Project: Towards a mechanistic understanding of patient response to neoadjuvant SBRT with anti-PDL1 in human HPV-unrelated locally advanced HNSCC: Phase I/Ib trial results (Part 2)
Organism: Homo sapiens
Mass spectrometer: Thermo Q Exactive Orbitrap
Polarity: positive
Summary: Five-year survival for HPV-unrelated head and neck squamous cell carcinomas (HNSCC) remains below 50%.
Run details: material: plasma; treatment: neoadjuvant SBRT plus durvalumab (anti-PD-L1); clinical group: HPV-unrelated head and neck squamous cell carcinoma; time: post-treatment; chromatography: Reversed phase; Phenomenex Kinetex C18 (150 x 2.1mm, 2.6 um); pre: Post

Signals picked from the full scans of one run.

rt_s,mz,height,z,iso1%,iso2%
41,152.070,2.2e6,1,8,-
41,310.113,2.2e6,-,-,-
41,324.128,2.0e6,-,-,-
41,405.026,1.8e6,1,13,-
41,102.128,1.5e6,-,-,-
41,148.097,1.5e6,-,-,-
41,133.032,1.5e6,-,-,-
41,345.129,1.5e6,1,17,-
41,621.052,1.5e6,1,24,-
41,153.066,1.4e6,-,-,-
41,123.044,1.1e6,-,-,-
41,218.138,1.0e6,-,-,-
41,402.087,1.0e6,-,-,-
41,241.031,9.8e5,-,-,-
41,87.093,8.8e5,-,-,-
41,328.102,8.3e5,-,-,-
41,202.118,8.1e5,-,-,-
41,84.044,7.9e5,-,-,-
41,159.028,7.7e5,-,-,-
41,241.154,6.9e5,-,-,-
41,271.074,6.3e5,-,-,-
41,361.062,6.3e5,-,-,-
41,229.031,6.2e5,-,-,-
41,209.091,5.8e5,-,-,-
41,119.049,5.8e5,-,-,-
41,248.149,5.7e5,-,-,-
41,232.154,5.7e5,-,-,-
41,813.077,4.9e5,-,-,-
41,119.016,4.7e5,-,-,-
41,79.021,4.4e5,-,-,-
41,380.094,4.4e5,-,-,-
42,699.865,2.9e7,1,18,2
42,731.855,4.8e6,1,17,-
42,745.871,4.1e6,1,15,-
42,256.042,3.8e6,1,8,-
42,188.070,2.8e6,1,13,-
42,729.839,2.7e6,1,20,-
42,205.097,2.3e6,1,15,-
42,795.850,1.1e6,1,18,-
42,779.855,1.0e6,1,18,-
42,440.980,1.0e6,-,-,-
42,441.978,1.0e6,1,24,-
42,437.972,9.6e5,-,-,-
42,154.123,9.1e5,-,-,-
42,409.018,9.0e5,1,17,-
42,212.007,9.0e5,-,-,-
42,308.020,8.2e5,2,24,-
42,615.034,7.7e5,-,-,-
42,438.980,7.4e5,-,-,-
42,293.097,5.8e5,-,-,-
42,763.827,5.2e5,-,-,-
42,828.785,9.3e6,1,19,4
42,760.845,1.2e6,1,15,-
42,727.835,7.0e5,1,22,-
42,172.133,6.3e6,1,9,-
43,636.758,3.3e7,1,12,1
43,850.767,3.0e6,1,22,4
43,652.732,1.4e6,1,12,-
43,170.096,8.8e5,1,16,-
43,703.824,5.7e5,-,-,-
43,90.526,5.5e5,-,-,-
43,785.902,5.2e5,1,21,-
43,185.115,4.8e5,-,-,-
43,203.052,3.5e6,1,6,-
43,258.980,1.3e6,1,8,-
43,212.143,6.0e5,1,16,-
43,658.740,1.7e6,1,12,-
43,80.948,1.1e6,-,-,-
44,83.060,1.7e7,1,5,-
44,84.081,1.6e7,-,-,-
44,98.984,2.2e6,-,-,-
44,674.808,1.6e6,1,13,-
44,140.011,5.0e5,-,-,-
45,631.802,9.8e7,1,12,1
45,614.776,2.1e7,1,12,1
45,360.967,1.4e7,1,12,1
45,646.802,9.7e6,1,14,2
45,233.055,2.4e6,1,11,-
45,674.834,1.8e6,1,16,4
45,318.956,5.8e5,1,12,-
45,712.752,5.1e5,1,14,-
45,146.027,1.2e6,-,-,-
46,85.084,8.7e5,-,-,-
46,84.064,7.4e5,-,-,-
48,659.834,9.3e6,1,14,2
48,429.024,3.5e6,1,12,3
48,407.042,3.1e6,1,13,4
49,111.519,1.2e6,-,-,-
49,88.076,9.4e5,1,5,-
49,76.076,6.4e5,-,-,-
49,110.020,4.4e5,-,-,-
49,140.986,6.4e5,-,-,-
50,182.029,8.4e5,-,-,-
51,204.123,1.4e6,-,-,-
51,169.035,6.8e5,-,-,-
52,210.061,6.0e7,1,7,1
52,193.034,1.3e7,1,7,1
52,129.018,9.5e6,1,5,1
52,175.024,9.1e6,1,6,1
52,147.029,7.9e6,1,5,1
52,139.002,5.2e6,1,7,1
52,157.013,2.1e6,1,6,-
52,111.008,1.4e6,1,5,-
52,150.058,7.8e5,-,-,-
52,137.046,6.8e5,-,-,-
52,402.087,5.7e5,1,14,-
53,293.097,1.2e6,1,13,-
53,182.081,1.7e6,1,10,-
53,136.076,7.0e5,-,-,-
53,442.975,5.2e5,1,27,12
53,437.972,3.1e6,1,35,4
53,441.978,2.0e6,-,-,-
53,440.980,1.6e6,-,-,-
53,428.977,1.4e6,1,15,5
53,409.019,1.0e6,1,15,3
53,505.906,5.4e5,1,16,-
54,290.978,9.4e5,1,5,-
54,289.980,6.4e5,-,-,-
55,745.871,1.0e6,1,21,-
55,287.979,5.3e5,1,11,-
56,168.013,5.1e5,-,-,-
58,125.107,1.8e6,1,7,-
58,242.982,1.6e6,-,-,-
58,153.998,5.8e5,-,-,-
58,132.102,6.8e6,1,6,-
60,79.042,4.4e5,-,-,-
65,82.065,1.2e6,-,-,-
65,153.066,6.4e5,1,7,-
69,80.049,3.3e6,-,-,-
71,224.076,5.6e5,-,-,-
71,252.071,4.5e5,-,-,-
73,102.091,1.7e6,1,5,-
73,185.983,1.5e6,-,-,-
73,184.985,8.8e5,-,-,-
73,143.040,8.5e5,-,-,-
73,99.512,7.9e5,-,-,-
73,85.076,5.5e5,1,4,-
73,158.003,4.4e5,1,5,-
76,113.964,7.6e5,-,-,-
79,152.071,4.6e5,1,7,-
80,98.512,8.9e5,-,-,-
82,158.961,6.4e5,-,-,-
83,139.982,2.2e6,-,-,-
88,163.133,8.1e5,-,-,-
90,102.091,1.5e6,1,5,-
91,120.081,1.6e6,1,8,-
92,166.086,3.4e6,1,9,-
95,631.803,4.1e7,1,13,1
95,614.776,3.5e6,1,13,2
95,360.967,3.0e6,1,12,1
95,505.906,1.3e6,1,12,-
95,149.023,5.3e5,-,-,-
96,636.758,1.6e6,-,-,-
98,105.091,1.2e6,1,6,-
98,87.080,2.9e6,1,5,-
98,69.070,5.0e5,-,-,-
99,279.159,5.5e5,-,-,-
101,102.128,1.1e6,1,6,-
101,194.117,5.3e5,-,-,-
102,220.118,4.9e5,-,-,-
102,182.081,4.8e5,-,-,-
103,141.983,6.9e5,-,-,-
103,103.955,2.1e6,-,-,-
103,121.966,2.0e6,-,-,-
103,232.027,1.3e6,1,8,-
103,123.964,9.2e5,-,-,-
103,232.154,8.6e5,-,-,-
103,144.982,5.3e7,1,4,45
103,185.128,3.5e6,1,10,-
103,105.954,8.8e5,-,-,-
103,152.128,5.0e5,-,-,-
104,172.133,8.8e7,1,10,-
104,188.070,3.0e7,1,12,-
104,205.097,2.3e7,1,12,-
104,154.123,1.2e7,1,8,-
104,785.902,2.0e6,-,-,-
104,139.988,2.0e6,1,5,13
104,100.011,1.5e6,-,-,-
104,157.083,1.4e6,1,7,-
104,137.096,1.2e6,-,-,-
104,146.060,1.2e6,1,12,-
104,140.986,1.2e6,1,5,-
104,182.985,1.1e6,-,-,-
104,239.148,1.1e6,-,-,-
104,135.101,8.1e5,-,-,-
104,159.092,7.3e5,-,-,-
104,144.081,6.7e5,-,-,-
104,117.091,5.2e5,-,-,-
104,118.065,4.9e5,-,-,-
104,132.081,4.6e5,-,-,-
104,209.138,6.5e5,-,-,-
104,300.201,6.3e5,-,-,-
104,261.144,4.6e5,-,-,-
104,80.049,4.8e6,1,5,-
104,152.071,3.7e6,1,8,-
104,344.228,8.1e5,-,-,-
104,448.196,8.0e5,1,26,-
104,245.009,7.4e5,-,-,-
104,129.055,6.4e5,-,-,-
104,101.060,5.8e5,-,-,-
